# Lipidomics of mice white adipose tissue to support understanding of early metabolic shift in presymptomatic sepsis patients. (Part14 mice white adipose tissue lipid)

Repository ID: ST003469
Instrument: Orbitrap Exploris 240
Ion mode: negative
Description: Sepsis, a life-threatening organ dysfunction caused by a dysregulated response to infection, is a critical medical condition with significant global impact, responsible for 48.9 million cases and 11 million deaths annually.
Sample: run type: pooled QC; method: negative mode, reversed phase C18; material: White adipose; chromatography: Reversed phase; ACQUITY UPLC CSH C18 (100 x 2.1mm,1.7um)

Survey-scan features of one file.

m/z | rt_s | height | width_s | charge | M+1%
201.302 | 287 | 8.8e5 | 5 | - | -
838.176 | 287 | 8.8e5 | 6 | 1 | 74
878.156 | 287 | 7.6e5 | 13 | - | -
317.072 | 287 | 7.3e5 | 8 | - | -
227.492 | 287 | 7.1e5 | 7 | - | -
847.205 | 287 | 6.7e5 | 6 | - | -
905.067 | 287 | 5.9e5 | 8 | - | -
201.047 | 287 | 5.8e5 | 5 | - | -
828.196 | 288 | 2.4e6 | 6 | - | -
955.122 | 288 | 9.8e5 | 7 | - | -
945.066 | 289 | 7.1e5 | 3 | - | -
859.115 | 289 | 6.5e5 | 7 | - | -
871.184 | 289 | 6.5e5 | 8 | - | -
505.123 | 289 | 6.3e5 | 7 | - | -
431.033 | 289 | 5.3e5 | 3 | - | -
580.071 | 289 | 7.6e5 | 4 | - | -
1001.127 | 289 | 4.6e5 | 3 | - | -
713.147 | 290 | 1.6e6 | 5 | 1 | 69
953.121 | 290 | 9.9e5 | 6 | - | -
581.068 | 290 | 5.3e5 | 5 | - | -
759.151 | 291 | 1.5e6 | 4 | 1 | 69
902.114 | 291 | 2.8e6 | 8 | - | -
654.302 | 291 | 1.3e6 | 5 | - | -
715.124 | 291 | 6.0e5 | 4 | - | -
717.125 | 291 | 4.1e5 | 3 | - | -
893.155 | 292 | 2.8e6 | 5 | 1 | 87
877.159 | 292 | 1.6e6 | 13 | - | -
939.161 | 292 | 1.0e6 | 5 | 1 | 91
747.117 | 292 | 4.2e5 | 3 | - | -
595.101 | 293 | 3.4e5 | 9 | 1 | 60
903.116 | 293 | 2.1e6 | 7 | 1 | 79
952.096 | 293 | 3.4e5 | 5 | - | -
695.129 | 294 | 4.6e5 | 3 | - | -
907.059 | 294 | 4.3e5 | 14 | - | -
656.159 | 295 | 3.6e5 | 12 | - | -
949.120 | 296 | 4.7e5 | 5 | 1 | 94
440.888 | 296 | 4.5e5 | 10 | - | -
924.038 | 297 | 3.3e6 | 7 | - | -
779.116 | 297 | 3.2e6 | 7 | 1 | 74
653.087 | 297 | 2.1e6 | 5 | - | -
858.131 | 297 | 1.7e6 | 7 | - | -
582.048 | 297 | 1.3e6 | 5 | 1 | 59
790.241 | 297 | 9.5e5 | 5 | 1 | 74
599.060 | 297 | 7.5e5 | 3 | - | -
940.089 | 297 | 6.9e5 | 7 | - | -
787.147 | 297 | 6.3e5 | 6 | 1 | 71
860.124 | 297 | 6.3e5 | 7 | - | -
790.219 | 297 | 5.9e5 | 5 | - | -
299.026 | 297 | 4.1e5 | 10 | - | -
879.039 | 297 | 4.0e5 | 8 | - | -
235.926 | 297 | 3.9e5 | 26 | - | -
227.494 | 297 | 3.9e5 | 6 | - | -
889.067 | 297 | 3.6e5 | 3 | - | -
984.049 | 297 | 3.4e5 | 6 | - | -
873.071 | 297 | 3.3e5 | 3 | 1 | 77
581.049 | 297 | 1.9e6 | 5 | - | -
934.067 | 297 | 1.8e6 | 6 | 1 | 68
806.135 | 297 | 1.7e6 | 7 | 1 | 57
654.087 | 297 | 1.5e6 | 5 | 1 | 41
869.008 | 297 | 6.4e5 | 7 | 1 | 73
672.025 | 297 | 5.2e5 | 5 | - | -
1489.284 | 297 | 4.3e5 | 4 | - | -
872.009 | 297 | 4.3e5 | 7 | 1 | 79
926.036 | 298 | 3.1e6 | 7 | 1 | 52
849.110 | 298 | 2.3e6 | 5 | 1 | 68
717.104 | 298 | 1.6e6 | 5 | 1 | 57
877.113 | 298 | 1.4e6 | 5 | 1 | 54
905.977 | 298 | 1.3e6 | 6 | 1 | 53
938.092 | 298 | 6.4e5 | 7 | - | -
948.118 | 298 | 5.5e5 | 7 | - | -
657.066 | 298 | 4.8e5 | 7 | - | -
974.019 | 298 | 4.6e5 | 6 | 1 | 92
872.064 | 298 | 3.7e5 | 5 | - | -
857.130 | 298 | 1.9e6 | 8 | - | -
859.130 | 298 | 1.1e6 | 7 | - | -
903.980 | 298 | 8.0e5 | 7 | - | -
939.091 | 298 | 6.1e5 | 7 | - | -
656.067 | 298 | 5.7e5 | 6 | - | -
881.034 | 298 | 4.7e5 | 7 | - | -
521.083 | 298 | 4.6e5 | 7 | - | -
880.041 | 298 | 4.6e5 | 5 | - | -
912.018 | 298 | 4.0e5 | 8 | - | -
941.087 | 298 | 3.6e5 | 8 | - | -
914.009 | 299 | 3.6e6 | 7 | 1 | 75
925.037 | 299 | 2.2e6 | 8 | - | -
699.185 | 299 | 1.5e6 | 5 | 1 | 55
729.085 | 299 | 7.1e5 | 7 | 1 | 75
871.006 | 299 | 6.2e5 | 7 | - | -
919.166 | 299 | 3.6e5 | 7 | - | -
655.065 | 300 | 5.7e5 | 8 | - | -
921.030 | 300 | 5.4e5 | 7 | - | -
909.025 | 300 | 4.4e5 | 5 | - | -
821.141 | 300 | 4.3e5 | 5 | 1 | 58
908.025 | 300 | 3.7e5 | 5 | - | -
795.169 | 301 | 9.6e5 | 9 | - | -
371.066 | 302 | 8.5e5 | 10 | 1 | 32
794.169 | 302 | 7.2e5 | 4 | - | -
793.171 | 302 | 6.0e5 | 4 | - | -
579.070 | 304 | 8.5e5 | 11 | 1 | 53
829.134 | 304 | 5.3e5 | 8 | 1 | 82
